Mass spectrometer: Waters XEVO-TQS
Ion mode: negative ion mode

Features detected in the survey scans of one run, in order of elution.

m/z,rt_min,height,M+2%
136.243,9.01,8.2e6,-
135.667,9.01,7.9e6,-
213.023,9.01,7.9e6,-
119.785,9.01,6.2e6,-
424.193,9.04,8.8e6,-
120.041,9.04,7.3e6,-
119.913,9.04,6.9e6,-
250.162,9.04,6.6e6,-
126.637,9.07,9.2e6,-
699.999,9.07,9.0e6,-
135.795,9.07,8.9e6,-
692.445,9.07,8.9e6,-
698.911,9.07,8.7e6,-
708.322,9.07,7.7e6,-
135.731,9.07,7.6e6,-
120.169,9.07,7.6e6,-
182.862,9.07,7.0e6,-
248.241,9.07,6.1e6,-
700.448,9.11,9.5e6,-
645.071,9.11,8.2e6,-
708.450,9.11,7.0e6,-
160.001,9.11,5.5e6,-
225.189,9.11,5.4e6,-
700.127,9.14,9.4e6,-
699.807,9.14,9.2e6,-
700.512,9.14,9.1e6,-
700.191,9.14,9.1e6,-
700.640,9.14,8.9e6,-
700.319,9.14,8.8e6,-
700.704,9.14,8.2e6,-
699.871,9.14,8.1e6,-
700.576,9.14,8.0e6,-
691.933,9.14,7.7e6,-
283.587,9.14,5.5e6,-
692.381,9.18,9.5e6,-
692.189,9.18,9.4e6,-
255.477,9.18,8.9e6,-
692.509,9.18,8.5e6,-
255.349,9.18,8.3e6,-
692.253,9.18,8.1e6,-
255.413,9.18,8.1e6,-
255.861,9.18,7.9e6,-
692.125,9.18,7.6e6,-
255.285,9.18,7.4e6,-
255.541,9.21,8.5e6,-
255.925,9.21,7.0e6,-
160.065,9.21,5.8e6,-
232.809,9.21,5.8e6,-
187.665,9.21,5.5e6,-
187.857,9.24,8.9e6,-
159.617,9.24,6.7e6,-
156.287,9.24,5.8e6,-
136.755,9.31,9.3e6,-
135.218,9.31,8.5e6,-
136.499,9.31,8.4e6,-
137.075,9.31,8.4e6,-
136.563,9.31,8.3e6,-
136.371,9.31,8.1e6,-
137.139,9.31,7.0e6,-
133.233,9.31,6.6e6,-
159.489,9.31,5.8e6,-
159.425,9.31,5.3e6,-
134.258,9.31,4.2e6,-
176.779,9.31,3.3e6,-
226.278,9.31,3.0e6,-
176.651,9.31,2.7e6,-
176.907,9.31,2.6e6,-
147.258,9.35,9.2e6,-
136.627,9.35,9.0e6,-
146.425,9.35,8.4e6,-
136.435,9.35,6.3e6,-
137.204,9.35,5.4e6,-
146.361,9.35,4.6e6,-
234.731,9.35,4.1e6,-
190.483,9.38,6.5e6,-
159.553,9.38,6.2e6,-
160.129,9.38,4.9e6,-
233.130,9.38,3.5e6,-
191.315,9.38,3.4e6,-
236.908,9.38,1.8e6,-
232.617,9.41,6.7e6,-
232.489,9.41,4.3e6,-
236.972,9.41,3.5e6,-
230.568,9.41,3.3e6,-
230.312,9.41,2.5e6,-
61.635,9.48,8.1e6,-
61.443,9.48,2.8e6,-
254.837,9.48,2.1e6,-
255.093,9.52,2.5e6,-
60.994,9.52,1.8e6,-
62.339,9.52,1.6e6,-
123.691,9.52,1.1e6,-
215.776,9.52,1.0e6,-
296.777,9.55,9.4e5,-
297.162,9.55,8.5e5,-
150.972,9.58,6.5e5,-
123.819,9.62,2.1e6,-
123.755,9.62,1.3e6,-
296.906,9.62,9.5e5,-
191.251,9.65,1.1e6,-
190.995,9.69,1.6e6,-
254.709,9.75,8.8e5,-
311.440,9.79,1.9e6,-
195.157,9.86,7.4e5,-
